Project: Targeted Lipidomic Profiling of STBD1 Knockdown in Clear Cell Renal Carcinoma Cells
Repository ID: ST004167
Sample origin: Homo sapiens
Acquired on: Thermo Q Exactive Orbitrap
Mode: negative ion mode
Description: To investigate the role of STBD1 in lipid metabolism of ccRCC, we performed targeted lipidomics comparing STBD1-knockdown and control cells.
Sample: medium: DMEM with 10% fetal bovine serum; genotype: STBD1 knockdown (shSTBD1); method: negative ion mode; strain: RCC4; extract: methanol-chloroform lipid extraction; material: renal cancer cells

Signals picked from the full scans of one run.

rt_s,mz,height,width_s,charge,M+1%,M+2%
542,720.498,2.8e4,10,-,-,-
542,874.534,2.4e4,11,-,-,-
542,946.532,2.0e4,8,-,-,-
542,493.243,1.9e4,8,-,-,-
543,952.551,9.2e4,11,1,58,-
543,968.485,8.3e4,7,1,57,-
543,822.483,7.2e4,8,-,-,-
543,753.535,2.8e4,11,-,-,-
543,230.956,2.4e4,10,-,-,-
543,871.551,2.3e4,10,-,-,-
543,231.871,2.1e4,23,-,-,-
545,646.482,8.5e4,8,1,29,-
545,905.538,7.7e4,7,-,-,-
545,707.523,6.3e4,8,-,-,-
545,491.359,5.5e4,24,-,-,-
545,1036.469,3.9e4,12,-,-,-
545,890.469,3.7e4,7,-,-,-
545,452.923,3.1e4,21,-,-,-
545,377.273,2.7e4,11,-,-,-
545,279.856,2.5e4,23,-,-,-
547,880.568,1.0e5,10,1,56,-
547,826.565,9.1e4,10,-,-,-
547,248.960,8.5e4,29,-,-,-
547,316.948,8.0e4,26,-,-,-
547,229.874,4.2e4,26,-,-,-
547,384.936,3.6e4,11,-,-,-
548,786.566,1.5e5,11,-,-,-
548,221.842,3.5e4,23,-,-,-
550,830.551,1.1e5,20,1,52,-
550,913.514,8.7e4,8,1,44,-
550,948.553,5.6e4,8,-,-,-
550,898.540,5.6e4,18,1,43,-
550,763.598,5.4e4,10,-,-,-
550,747.566,4.1e4,24,-,-,-
550,905.487,2.3e4,13,-,-,-
550,1016.534,2.1e4,8,-,-,-
550,371.901,2.0e4,11,-,-,-
550,1062.516,1.9e4,15,-,-,-
550,225.149,1.8e4,20,-,-,-
550,206.082,1.6e4,10,-,-,-
552,1067.527,1.2e5,8,1,58,-
552,906.583,8.6e4,10,1,47,-
552,921.524,7.8e4,10,-,-,-
552,1135.515,4.8e4,7,-,-,-
552,1062.451,4.1e4,8,-,-,-
552,989.510,4.0e4,10,-,-,-
552,1030.469,3.7e4,6,-,-,-
552,225.794,3.6e4,6,-,-,-
552,770.497,3.5e4,8,-,-,-
552,974.570,3.4e4,15,-,-,-
552,421.227,3.1e4,13,-,-,-
552,994.523,3.0e4,18,-,-,-
552,204.940,2.8e4,24,-,-,-
552,267.197,2.4e4,16,-,-,-
552,202.939,2.3e4,20,-,-,-
552,265.851,1.4e4,21,-,-,-
553,780.472,1.5e5,8,1,58,27
553,740.486,9.2e4,10,1,42,-
553,1468.014,7.6e4,5,-,-,-
553,920.459,7.4e4,8,-,-,-
553,852.472,7.3e4,7,-,-,-
553,1609.064,5.9e4,6,-,-,-
553,988.445,4.2e4,8,-,-,-
553,910.579,3.7e4,13,-,-,-
553,1057.498,3.6e4,6,-,-,-
553,842.468,3.2e4,8,-,-,-
553,237.108,2.8e4,20,-,-,-
553,239.129,2.6e4,23,-,-,-
553,820.521,2.3e4,12,-,-,-
553,233.154,2.2e4,18,-,-,-
553,203.060,2.0e4,25,-,-,-
555,842.592,1.6e5,23,-,-,-
555,807.491,1.1e5,11,-,-,-
555,848.457,9.0e4,10,-,-,-
555,1473.051,8.5e4,7,-,-,-
555,994.462,7.9e4,8,1,46,-
555,904.609,7.4e4,12,1,69,-
555,946.579,6.4e4,10,1,84,-
555,1494.029,5.8e4,8,-,-,-
555,916.447,4.9e4,10,-,-,-
555,339.233,4.3e4,31,-,-,-
555,702.543,3.6e4,16,-,-,-
555,211.134,2.8e4,23,-,-,-
555,840.568,2.8e4,10,-,-,-
555,299.259,2.5e4,21,-,-,-
555,225.113,2.5e4,23,-,-,-
555,255.160,2.4e4,16,-,-,-
555,256.865,1.5e4,12,-,-,-
556,864.611,7.9e4,8,-,-,-
556,874.475,7.4e4,6,1,58,-
556,835.532,6.1e4,11,-,-,-
556,946.473,5.7e4,8,-,-,-
556,862.560,5.1e4,11,-,-,-
556,1014.568,3.1e4,8,-,-,-
556,1499.065,2.8e4,8,-,-,-
556,229.181,2.2e4,23,-,-,-
556,269.155,2.1e4,15,-,-,-
558,952.491,1.6e5,8,1,52,-
558,806.487,1.3e5,8,-,-,-
558,796.512,1.0e5,8,1,49,-
558,933.578,7.2e4,7,-,-,-
558,1020.479,5.9e4,10,1,63,-
558,924.555,5.7e4,7,-,-,-
558,878.486,4.8e4,6,-,-,-
558,1002.634,3.8e4,6,-,-,-
558,215.868,2.1e4,7,-,-,-
558,969.567,2.1e4,11,-,-,-
558,243.196,1.9e4,26,-,-,-
560,843.591,1.3e5,15,1,53,-
560,567.526,1.2e5,7,-,-,-
560,842.533,1.1e5,7,-,-,-
560,856.566,7.8e4,8,1,48,-
560,248.962,5.8e4,13,-,-,-
560,911.573,4.7e4,7,-,-,-
560,910.521,4.0e4,7,-,-,-
560,219.845,4.0e4,23,-,-,-
560,378.919,3.5e4,12,-,-,-
560,765.573,3.3e4,13,-,-,-
560,325.862,1.7e4,8,-,-,-
561,957.569,1.4e5,8,1,52,-
561,982.522,1.3e5,6,-,-,-
561,948.595,1.0e5,10,-,-,-
561,866.591,6.0e4,10,-,-,-
561,1025.556,5.9e4,8,-,-,-
561,838.517,3.6e4,6,-,-,-
561,379.269,2.6e4,13,-,-,-
561,729.561,2.3e4,11,-,-,-
563,762.531,1.5e5,15,1,41,-
563,718.539,1.2e5,8,-,-,-
563,367.264,4.5e4,26,-,-,-
563,1482.091,3.8e4,6,-,-,-
565,674.513,1.4e5,11,1,42,-
565,930.522,7.3e4,24,-,-,-
565,793.520,6.8e4,8,-,-,-
565,248.986,4.5e4,28,-,-,-
566,862.535,1.5e5,16,-,-,-
566,1538.140,1.3e5,8,1,95,-
566,766.502,6.9e4,10,-,-,-
566,1002.521,6.2e4,19,-,-,-
566,864.533,6.0e4,8,-,-,-
566,1484.104,5.9e4,7,-,-,-
568,934.534,1.2e5,15,1,61,-
568,856.536,1.1e5,16,1,58,-
568,918.554,9.4e4,11,1,58,-
568,1700.128,9.3e4,6,1,82,-
568,201.273,9.1e4,8,-,-,-
568,1570.104,8.9e4,8,-,-,-
568,821.101,5.9e4,6,-,-,-
568,819.530,3.9e4,13,-,-,-
568,213.113,3.6e4,202,-,-,-
569,1063.491,5.8e4,11,-,-,-
569,1554.124,5.6e4,13,-,-,-
569,221.024,4.1e4,32,-,-,-
571,858.526,1.4e5,8,1,54,-
571,779.763,9.9e4,10,-,-,-
571,283.192,7.2e4,23,-,-,-
571,204.360,4.4e4,11,-,-,-
571,381.280,4.2e4,121,-,-,-
571,201.148,4.1e4,16,-,-,-
573,922.579,6.4e4,13,-,-,-
573,843.537,6.2e4,24,-,-,-
573,241.144,2.8e4,95,-,-,-
574,1658.159,1.4e5,13,1,103,60
574,616.430,8.6e4,7,-,-,-
574,567.173,8.4e4,7,-,-,-
574,341.233,6.2e4,32,-,-,-
574,687.498,4.8e4,16,-,-,-
574,1029.540,4.0e4,11,-,-,-
576,960.549,8.5e4,11,1,59,-
576,1534.123,7.6e4,6,1,114,-
576,1574.139,6.8e4,15,1,94,-
576,1509.109,6.0e4,18,-,-,-
576,803.619,5.7e4,10,-,-,-
576,1685.179,5.4e4,10,-,-,-
576,261.134,4.6e4,143,-,-,-
576,1726.147,4.3e4,15,1,99,-
578,888.550,1.5e5,11,-,-,-
578,847.584,6.9e4,19,-,-,-
578,829.585,5.8e4,10,-,-,-
578,952.492,3.7e4,8,-,-,-
578,806.486,2.7e4,7,-,-,-
579,700.527,1.3e5,13,-,-,-
579,884.504,9.4e4,10,1,59,-
579,901.588,6.3e4,15,-,-,-
579,948.594,4.6e4,7,-,-,-
579,801.565,4.3e4,11,-,-,-
579,863.536,4.0e4,10,-,-,-
579,1024.524,3.8e4,10,1,76,-
579,865.590,3.2e4,11,-,-,-
581,1034.554,1.6e5,15,1,60,25
581,956.538,7.4e4,10,1,54,45
581,1102.540,6.2e4,15,-,-,-
581,1076.526,5.7e4,8,1,57,-
581,1028.536,5.0e4,15,-,-,-
581,758.495,3.9e4,6,-,-,-
581,244.658,3.1e4,13,-,-,-
581,213.149,2.5e4,28,-,-,-
581,230.956,2.5e4,8,-,-,-
582,726.589,8.0e4,6,-,-,-
582,936.663,7.5e4,6,-,-,-
582,864.635,6.3e4,11,-,-,-
582,890.550,5.7e4,10,-,-,-
582,887.565,4.5e4,8,-,-,-
582,889.551,4.2e4,19,-,-,-
582,816.570,3.9e4,21,-,-,-
582,384.935,3.0e4,8,-,-,-
582,233.103,2.9e4,84,-,-,-
582,210.949,2.3e4,8,-,-,-
584,754.540,7.4e4,10,-,-,-
584,600.495,7.3e4,7,-,-,-
584,860.504,6.6e4,7,-,-,-
584,1638.092,3.3e4,10,-,-,-
584,910.458,3.1e4,6,-,-,-
584,1096.524,2.9e4,13,-,-,-
586,920.487,1.6e5,8,1,55,-
586,774.484,1.2e5,8,1,42,-
586,1502.118,9.2e4,13,1,104,-
586,862.597,7.3e4,11,1,47,-
586,1476.103,6.7e4,7,1,64,-
586,988.474,6.2e4,8,-,-,-
586,846.481,6.2e4,8,-,-,-
586,802.598,5.6e4,28,-,-,-
586,859.618,3.0e4,24,-,-,-
587,1532.882,9.6e4,7,1,99,-
587,1434.053,6.3e4,6,-,-,-
587,849.585,6.1e4,6,-,-,-
587,1570.104,4.8e4,16,1,107,-
587,914.470,4.0e4,6,-,-,-
587,215.165,2.8e4,26,-,-,-
589,777.562,1.0e5,11,-,-,-
589,1484.065,9.7e4,5,-,-,-
589,896.498,5.4e4,6,-,-,-
589,1553.136,3.9e4,10,-,-,-
589,213.077,3.1e4,13,-,-,-
589,241.181,2.8e4,61,-,-,-
589,911.463,2.4e4,11,-,-,-
589,309.171,1.9e4,16,-,-,-
590,1532.069,1.3e5,6,1,80,69
590,1460.070,9.6e4,10,1,96,55
590,1528.132,8.9e4,11,1,121,46
590,970.502,8.7e4,11,1,42,22
590,824.498,7.6e4,6,1,46,89
590,842.467,7.2e4,14,1,73,-
590,1596.118,7.2e4,8,1,67,-
590,851.516,6.1e4,10,-,-,-
590,1504.125,4.7e4,15,-,-,-
590,238.891,4.6e4,20,-,-,-
590,892.484,4.1e4,10,-,-,-
590,964.486,3.5e4,13,-,-,-
590,281.249,3.1e4,14,-,-,-
590,1551.043,2.6e4,8,-,-,-
590,243.196,2.4e4,137,-,-,-
592,872.498,1.3e5,11,1,52,-
592,712.529,1.0e5,19,-,-,-
592,741.539,9.3e4,8,-,-,-
592,840.514,7.4e4,8,1,32,-
592,1536.100,7.1e4,6,-,-,-
592,743.473,6.5e4,8,-,-,-
592,894.487,5.9e4,8,-,-,-
592,311.223,5.0e4,13,-,-,-
592,248.986,3.8e4,31,-,-,-
592,890.471,3.3e4,6,-,-,-
592,299.223,3.1e4,28,-,-,-
592,491.360,3.1e4,89,-,-,-
594,827.519,1.4e5,8,1,40,-
594,868.486,1.3e5,13,1,47,38
594,231.931,1.1e5,92,-,-,-
594,940.484,9.7e4,11,1,53,-
594,928.530,7.8e4,6,1,54,-
594,727.548,5.5e4,13,-,-,-
594,924.504,5.3e4,10,1,55,-
594,862.497,5.0e4,13,-,-,-
594,257.176,4.3e4,41,-,-,-
594,856.527,3.4e4,18,-,-,-
594,1002.457,2.7e4,6,-,-,-
594,958.459,2.7e4,13,-,-,-
595,1014.488,1.0e5,16,1,68,19
595,936.474,7.9e4,16,1,55,-
595,1008.470,6.0e4,10,1,33,-
595,895.502,4.2e4,18,-,-,-
595,1076.458,3.6e4,13,-,-,-
595,1069.442,3.5e4,13,-,-,-
595,1083.480,3.0e4,11,-,-,-
595,377.273,1.9e4,36,-,-,-
597,780.518,1.9e4,19,-,-,-
597,227.165,1.8e4,8,-,-,-
599,623.537,1.5e5,6,1,50,-
599,581.527,1.0e5,8,-,-,-
599,673.414,8.7e4,6,-,-,-
599,683.443,8.5e4,6,-,-,-
599,610.523,7.2e4,6,-,-,-
599,628.552,5.4e4,5,-,-,-
599,688.527,4.6e4,16,-,-,-
599,932.600,4.1e4,15,-,-,-
599,1004.460,3.8e4,11,-,-,-
599,520.910,3.1e4,10,-,-,-
599,446.906,3.1e4,26,-,-,-
599,1035.557,3.0e4,8,-,-,-
599,1009.541,2.8e4,11,-,-,-
599,226.966,2.1e4,21,-,-,-
600,829.763,1.3e5,10,1,57,-
600,819.734,1.0e5,10,1,50,36
600,830.555,8.0e4,11,1,39,-
600,943.741,7.4e4,8,1,93,-
600,846.753,7.3e4,7,-,-,-
600,803.563,7.0e4,16,-,-,-
600,248.962,6.0e4,10,-,-,-
600,1082.475,4.2e4,16,-,-,-
600,713.533,4.2e4,19,-,-,-
600,898.540,3.2e4,13,-,-,-
600,1076.521,2.9e4,19,-,-,-
600,487.322,2.1e4,6,-,-,-
600,966.525,1.9e4,8,-,-,-
600,265.851,1.8e4,16,-,-,-
600,512.167,1.6e4,10,-,-,-
600,295.182,1.4e4,10,-,-,-
602,992.583,4.7e4,15,1,75,-
602,845.544,3.8e4,7,-,-,-
602,325.862,2.5e4,50,-,-,-
602,860.565,2.3e4,6,-,-,-
602,846.580,2.1e4,11,-,-,-
602,1060.572,1.9e4,15,-,-,-
602,378.153,1.8e4,16,-,-,-
602,847.549,1.7e4,19,-,-,-
602,772.550,1.6e4,10,-,-,-
604,856.569,1.5e5,11,1,41,-
604,924.595,1.3e5,11,1,54,17
604,832.505,1.3e5,8,1,39,-
604,1046.494,7.5e4,10,1,61,-
604,924.555,6.2e4,11,1,58,-
604,900.492,5.7e4,8,-,-,-
604,904.498,5.2e4,8,-,-,-
604,972.485,4.6e4,7,-,-,-
604,859.523,3.9e4,8,-,-,-
604,968.478,3.8e4,7,1,78,-
604,1040.478,3.5e4,7,-,-,-
604,950.611,3.4e4,21,-,-,-
604,1114.483,3.4e4,8,1,53,-
604,781.559,3.2e4,16,-,-,-
604,812.656,2.8e4,7,-,-,-
604,243.062,2.7e4,7,-,-,-
604,1036.468,2.1e4,11,-,-,-
604,471.333,2.1e4,15,-,-,-
604,950.567,1.7e4,16,-,-,-
604,285.909,1.4e4,11,-,-,-
605,954.566,1.2e5,13,1,53,-
605,838.596,1.1e5,11,1,51,-
605,792.519,7.8e4,8,1,49,-
605,808.563,6.2e4,8,1,41,37
605,701.513,4.7e4,12,-,-,-
605,800.560,3.9e4,7,-,-,-
605,306.938,3.7e4,69,-,-,-
605,758.570,3.7e4,10,1,39,-
605,810.656,3.3e4,11,-,-,-
605,992.540,2.7e4,13,-,-,-
605,317.831,1.4e4,13,-,-,-
607,1262.818,9.8e4,8,-,-,-
607,1022.555,5.4e4,15,1,49,-
607,882.584,3.9e4,19,-,-,-
607,876.551,3.1e4,13,1,86,53
607,860.505,3.0e4,7,-,-,-
607,944.537,2.9e4,7,-,-,-
607,610.542,2.6e4,11,-,-,-
607,1090.541,2.1e4,13,-,-,-
607,906.583,1.9e4,8,-,-,-
607,215.092,1.9e4,7,-,-,-
607,205.988,1.6e4,8,-,-,-
608,912.595,1.5e5,11,1,55,12
608,842.595,9.5e4,7,1,57,-
608,1036.530,4.2e4,11,-,-,-
608,1048.570,3.2e4,7,-,-,-
608,934.615,2.8e4,13,-,-,-
608,951.614,2.2e4,10,-,-,-
608,493.242,2.1e4,16,-,-,-
608,272.231,1.8e4,16,-,-,-
610,316.948,1.0e5,28,-,-,-
610,613.517,9.4e4,7,-,-,-
610,850.642,8.1e4,7,1,51,-
610,968.542,6.7e4,13,1,52,46
610,980.583,5.4e4,13,1,82,-
610,1027.572,4.6e4,6,1,63,-
610,1124.732,4.5e4,7,-,-,-
610,704.561,4.2e4,10,1,44,-
610,822.539,4.2e4,11,1,57,-
610,890.528,3.9e4,11,-,-,-
610,220.147,3.4e4,11,-,-,-
610,283.264,2.5e4,26,-,-,-
610,514.893,2.1e4,26,-,-,-
610,362.941,2.1e4,21,-,-,-
610,1104.519,2.0e4,8,-,-,-
612,959.585,1.1e5,8,1,63,-
612,1440.896,7.9e4,6,1,87,-
612,754.552,7.0e4,10,1,52,-
612,221.024,4.5e4,57,-,-,-
612,892.644,4.4e4,13,1,56,-
612,1048.509,3.5e4,11,1,96,-
612,949.555,2.5e4,8,-,-,-
612,958.518,2.5e4,10,-,-,-
612,970.489,2.5e4,31,-,-,-
612,955.512,2.2e4,10,-,-,-
